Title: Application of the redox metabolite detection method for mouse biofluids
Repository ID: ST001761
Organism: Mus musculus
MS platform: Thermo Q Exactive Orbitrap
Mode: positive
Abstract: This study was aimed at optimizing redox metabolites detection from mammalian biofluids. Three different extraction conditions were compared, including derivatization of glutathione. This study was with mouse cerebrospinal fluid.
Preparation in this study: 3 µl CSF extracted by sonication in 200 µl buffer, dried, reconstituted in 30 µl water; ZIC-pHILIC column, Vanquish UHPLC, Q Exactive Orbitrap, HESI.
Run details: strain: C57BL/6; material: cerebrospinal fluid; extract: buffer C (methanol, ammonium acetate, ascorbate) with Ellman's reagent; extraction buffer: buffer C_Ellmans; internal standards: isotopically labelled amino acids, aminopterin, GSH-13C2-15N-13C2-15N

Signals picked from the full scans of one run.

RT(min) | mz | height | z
12.73 | 238.180 | 2.3e4 | -
12.73 | 164.920 | 2.0e4 | -
12.73 | 274.994 | 2.0e4 | -
12.77 | 203.955 | 3.8e4 | -
12.77 | 297.057 | 3.1e4 | -
12.77 | 197.154 | 2.6e4 | -
12.77 | 170.165 | 2.2e4 | -
12.77 | 140.107 | 2.0e4 | -
12.77 | 556.440 | 1.9e4 | -
12.77 | 120.065 | 1.8e4 | -
12.80 | 226.159 | 3.3e4 | -
12.80 | 199.108 | 3.1e4 | -
12.80 | 230.140 | 2.7e4 | -
12.80 | 364.136 | 2.5e4 | -
12.80 | 280.162 | 2.4e4 | -
12.80 | 181.122 | 2.4e4 | -
12.80 | 142.086 | 2.0e4 | -
12.84 | 154.086 | 3.0e4 | -
12.84 | 612.181 | 2.8e4 | -
12.84 | 128.071 | 2.3e4 | -
12.84 | 102.091 | 2.3e4 | -
12.88 | 251.046 | 3.0e4 | -
12.88 | 206.067 | 2.9e4 | -
12.91 | 116.071 | 1.1e5 | -
12.91 | 147.076 | 1.0e5 | -
12.91 | 408.272 | 4.5e4 | -
12.91 | 115.087 | 4.1e4 | -
12.91 | 115.123 | 3.3e4 | -
12.91 | 140.118 | 3.2e4 | -
12.91 | 460.269 | 3.1e4 | -
12.91 | 125.107 | 3.0e4 | -
12.91 | 512.415 | 2.6e4 | -
12.91 | 170.117 | 2.5e4 | -
12.91 | 140.959 | 2.3e4 | -
12.91 | 588.445 | 2.2e4 | -
12.91 | 122.096 | 2.2e4 | -
12.91 | 156.149 | 1.9e4 | -
12.91 | 577.413 | 1.9e4 | -
12.95 | 133.097 | 6.9e4 | -
12.95 | 366.066 | 6.9e4 | -
12.95 | 371.021 | 4.6e4 | -
12.95 | 117.102 | 3.0e4 | -
12.95 | 167.081 | 2.8e4 | -
12.95 | 168.138 | 2.6e4 | -
12.95 | 393.003 | 2.3e4 | -
12.95 | 260.912 | 2.2e4 | -
12.95 | 157.122 | 2.2e4 | -
12.99 | 124.041 | 4.2e4 | -
12.99 | 195.974 | 3.3e4 | -
12.99 | 257.967 | 1.8e4 | -
13.02 | 183.102 | 2.7e4 | -
13.02 | 274.910 | 2.3e4 | -
13.06 | 127.075 | 2.9e4 | -
13.06 | 294.206 | 2.6e4 | -
13.06 | 107.070 | 2.5e4 | -
13.06 | 178.035 | 2.5e4 | -
13.06 | 277.179 | 2.5e4 | -
13.06 | 219.983 | 2.5e4 | -
13.06 | 156.102 | 2.3e4 | -
13.06 | 125.096 | 2.3e4 | -
13.06 | 445.119 | 2.1e4 | -
13.10 | 153.091 | 3.2e4 | -
13.10 | 226.097 | 3.0e4 | -
13.10 | 197.017 | 2.7e4 | -
13.10 | 185.117 | 2.6e4 | -
13.10 | 236.897 | 2.5e4 | -
13.10 | 100.039 | 2.4e4 | -
13.10 | 274.944 | 2.4e4 | -
13.10 | 109.101 | 2.4e4 | -
13.10 | 236.113 | 2.3e4 | -
13.10 | 752.513 | 2.1e4 | -
13.10 | 220.182 | 2.1e4 | -
13.13 | 147.076 | 1.2e5 | -
13.13 | 139.018 | 1.1e5 | -
13.13 | 166.097 | 3.4e4 | -
13.13 | 394.352 | 3.3e4 | -
13.13 | 244.190 | 3.3e4 | -
13.13 | 493.349 | 3.3e4 | -
13.13 | 129.066 | 3.1e4 | -
13.13 | 488.300 | 3.1e4 | -
13.13 | 183.149 | 3.1e4 | -
13.13 | 336.310 | 2.8e4 | -
13.13 | 439.219 | 2.4e4 | -
13.13 | 425.287 | 2.0e4 | -
13.13 | 300.201 | 2.0e4 | -
13.13 | 115.075 | 1.8e4 | -
13.13 | 289.273 | 1.8e4 | -
13.17 | 82.014 | 6.6e4 | -
13.17 | 220.919 | 3.2e4 | -
13.17 | 123.117 | 3.2e4 | -
13.17 | 166.064 | 3.1e4 | -
13.17 | 685.201 | 2.6e4 | -
13.17 | 196.105 | 2.3e4 | -
13.17 | 169.086 | 2.3e4 | -
13.17 | 220.925 | 2.0e4 | -
13.21 | 226.159 | 3.0e4 | -
13.21 | 253.179 | 2.4e4 | -
13.21 | 223.063 | 2.4e4 | -
13.21 | 244.933 | 2.3e4 | -
13.24 | 98.984 | 4.2e4 | -
